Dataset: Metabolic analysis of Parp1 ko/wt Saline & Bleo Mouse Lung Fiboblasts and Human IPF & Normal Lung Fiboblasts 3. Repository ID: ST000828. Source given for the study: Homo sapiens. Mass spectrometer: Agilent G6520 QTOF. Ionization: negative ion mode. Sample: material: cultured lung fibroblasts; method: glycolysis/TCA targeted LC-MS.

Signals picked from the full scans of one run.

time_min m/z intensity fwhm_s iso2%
0.96 311.170 6.0e2 16 -
0.96 882.992 5.2e2 21 -
0.98 417.071 8.8e2 66 -
0.98 357.934 6.6e2 9 -
1.01 174.992 8.7e2 7 -
1.01 249.971 5.7e2 17 -
1.01 1034.988 5.4e2 56 -
1.01 1036.068 4.7e2 32 -
1.03 303.231 4.7e2 19 -
1.06 174.955 4.9e2 9 -
1.08 194.907 8.6e2 11 -
1.08 183.003 5.0e2 11 -
1.08 142.019 4.8e2 10 -
1.09 293.175 7.7e2 11 -
1.09 225.077 5.6e2 13 -
1.09 423.089 5.6e2 20 -
1.09 325.021 5.3e2 7 -
1.09 960.977 4.8e2 5 -
1.11 174.989 7.6e2 17 -
1.11 150.933 7.3e2 28 -
1.11 999.024 6.8e2 14 -
1.11 347.007 6.7e2 33 -
1.11 242.176 5.1e2 18 -
1.11 984.997 5.0e2 63 -
1.13 223.021 7.1e2 17 -
1.14 173.957 6.7e2 9 -
1.14 305.245 5.9e2 8 -
1.16 709.949 4.6e2 9 -
1.16 314.906 4.5e2 13 -
1.18 113.021 6.9e2 49 -
1.18 357.930 6.8e2 47 -
1.18 269.242 6.3e2 16 -
1.18 116.071 5.5e2 39 -
1.18 828.989 5.4e2 12 -
1.18 257.239 4.8e2 6 -
1.18 271.153 4.7e2 17 -
1.19 884.002 6.0e2 49 -
1.19 481.962 5.7e2 24 -
1.21 177.040 7.0e2 33 -
1.21 257.924 5.6e2 15 -
1.23 345.089 4.7e2 9 -
1.24 725.513 5.6e2 14 -
1.24 211.065 5.4e2 5 -
1.26 330.920 9.6e2 13 -
1.26 171.101 6.6e2 14 -
1.26 279.232 5.7e2 6 -
1.26 449.100 5.7e2 8 -
1.26 195.810 5.0e2 5 -
1.28 999.007 7.3e2 12 -
1.29 274.051 9.6e2 38 -
1.29 286.102 5.0e2 37 -
1.31 129.091 1.0e3 9 -
1.31 262.062 5.9e2 23 -
1.31 709.936 5.4e2 13 -
1.31 277.044 5.2e2 10 -
1.31 223.021 5.0e2 7 -
1.31 303.226 4.8e2 12 -
1.31 345.006 4.7e2 11 -
1.33 225.077 6.2e2 13 -
1.33 201.034 5.0e2 10 -
1.33 423.090 4.9e2 8 -
1.34 1007.988 6.8e2 10 -
1.36 150.932 8.2e2 8 -
1.38 151.053 7.4e2 8 -
1.38 279.229 6.0e2 7 -
1.38 341.003 4.7e2 9 -
1.38 187.098 4.6e2 14 -
1.41 138.018 4.9e2 11 -
1.41 92.927 4.9e2 38 -
1.41 1005.016 4.6e2 15 -
1.43 177.037 8.1e2 36 -
1.43 469.946 5.7e2 13 -
1.43 858.980 5.1e2 14 -
1.44 999.018 6.9e2 27 -
1.44 1036.059 4.6e2 26 -
1.46 1008.000 9.2e2 13 -
1.46 897.018 8.2e2 56 -
1.46 225.081 6.2e2 9 -
1.46 365.029 5.4e2 6 -
1.48 330.919 9.3e2 25 -
1.48 183.005 6.7e2 31 -
1.48 209.066 5.6e2 9 -
1.48 709.942 5.5e2 24 -
1.48 828.986 5.5e2 31 -
1.48 280.974 4.8e2 17 -
1.49 271.084 5.2e2 18 -
1.51 211.067 5.4e2 5 -
1.51 1006.980 4.7e2 24 -
1.51 608.102 4.7e2 43 -
1.52 194.906 1.0e3 32 -
1.52 312.905 9.3e2 16 -
1.52 305.248 5.7e2 23 -
1.52 249.973 5.5e2 23 -
1.52 209.935 5.0e2 4 -
1.54 271.089 5.9e2 17 -
1.56 293.177 5.5e2 21 -
1.56 187.095 5.3e2 20 -
1.56 449.098 5.3e2 14 -
1.56 388.818 4.6e2 22 -
1.57 884.009 7.1e2 14 -
1.57 340.996 5.7e2 12 -
1.59 341.002 6.9e2 12 -
1.59 171.101 6.0e2 53 -
1.59 866.999 5.2e2 47 -
1.59 351.222 5.0e2 12 -
1.59 481.957 5.0e2 21 -
1.59 152.934 4.7e2 10 -
1.61 121.033 9.8e2 23 -
1.61 299.001 9.5e2 48 -
1.61 311.168 6.5e2 36 -
1.61 152.931 5.8e2 22 -
1.61 593.975 5.6e2 23 -
1.62 603.956 9.7e2 13 -
1.62 897.019 8.3e2 15 -
1.62 286.103 5.3e2 26 -
1.62 265.149 4.9e2 8 -
1.64 150.935 7.9e2 18 -
1.64 130.087 6.1e2 32 -
1.64 390.817 5.4e2 13 -
1.64 380.988 4.9e2 10 -
1.64 585.340 4.7e2 9 -
1.67 403.315 8.2e2 7 -
1.67 418.323 8.0e2 6 -
1.67 121.031 7.6e2 16 -
1.67 151.052 7.5e2 10 -
1.67 174.988 6.6e2 48 -
1.67 757.981 6.3e2 13 -
1.67 395.274 5.9e2 7 -
1.67 481.965 5.8e2 27 -
1.67 984.999 5.1e2 7 -
1.67 303.234 5.0e2 9 -
1.67 201.037 4.7e2 8 -
1.69 461.341 7.1e2 13 -
1.69 994.025 5.9e2 43 -
1.71 437.303 1.0e3 5 -
1.71 858.975 5.0e2 12 -
1.72 271.082 6.9e2 6 -
1.72 469.940 5.7e2 6 -
1.76 1176.233 7.3e2 67 -
1.76 470.255 6.5e2 29 -
1.77 177.040 1.0e3 13 -
1.77 192.068 5.7e2 21 -
1.77 185.153 4.6e2 9 -
1.79 339.032 7.8e2 12 -
1.79 316.060 7.1e2 5 -
1.79 195.810 6.5e2 21 -
1.79 276.050 5.9e2 10 -
1.79 288.907 5.7e2 10 -
1.79 317.091 5.4e2 12 -
1.81 250.037 9.3e2 9 -
1.81 271.085 8.5e2 15 -
1.81 388.131 6.3e2 15 -
1.81 225.077 5.7e2 10 -
1.81 882.030 4.7e2 6 -
1.82 286.911 1.0e3 14 -
1.82 199.169 6.6e2 40 -
1.82 472.250 5.7e2 12 -
1.82 623.318 4.9e2 19 -
1.82 1063.020 4.9e2 33 -
1.84 299.006 7.7e2 10 -
1.84 982.305 6.6e2 8 -
1.84 661.370 6.5e2 15 -
1.84 271.081 5.5e2 7 -
1.84 255.823 4.7e2 6 -
1.86 339.025 5.4e2 13 -
1.86 1080.000 5.3e2 12 -
1.86 515.283 5.1e2 9 -
1.86 316.064 4.8e2 8 -
1.87 192.957 5.3e2 19 -
1.89 621.320 8.3e2 18 -
1.89 792.573 5.0e2 29 -
1.91 174.954 6.9e2 22 -
1.91 585.339 5.7e2 18 -
1.92 405.304 5.5e2 20 -
1.94 438.304 5.1e2 30 -
1.94 1007.986 4.8e2 12 -
1.96 403.313 9.8e2 15 -
1.96 142.018 5.2e2 12 -
1.96 1080.014 5.1e2 10 -
1.96 882.027 5.0e2 9 -
1.97 269.246 6.7e2 10 -
1.97 684.591 6.5e2 21 -
1.97 767.534 6.2e2 14 -
1.97 602.527 5.8e2 22 -
1.97 173.956 5.6e2 37 -
1.99 197.807 9.5e2 22 -
1.99 768.534 7.2e2 26 -
2.01 683.583 7.7e2 26 -
2.01 659.542 5.8e2 15 -
2.01 675.528 4.6e2 22 -
2.02 351.229 9.6e2 13 -
2.02 394.278 5.6e2 31 -
2.02 186.970 5.6e2 7 -
2.02 235.178 5.6e2 14 -
2.02 595.543 5.2e2 14 -
2.02 374.300 4.8e2 10 -
2.04 629.552 6.7e2 26 -
2.04 396.345 6.7e2 34 -
2.04 705.560 5.9e2 41 -
2.06 389.286 8.2e2 16 -
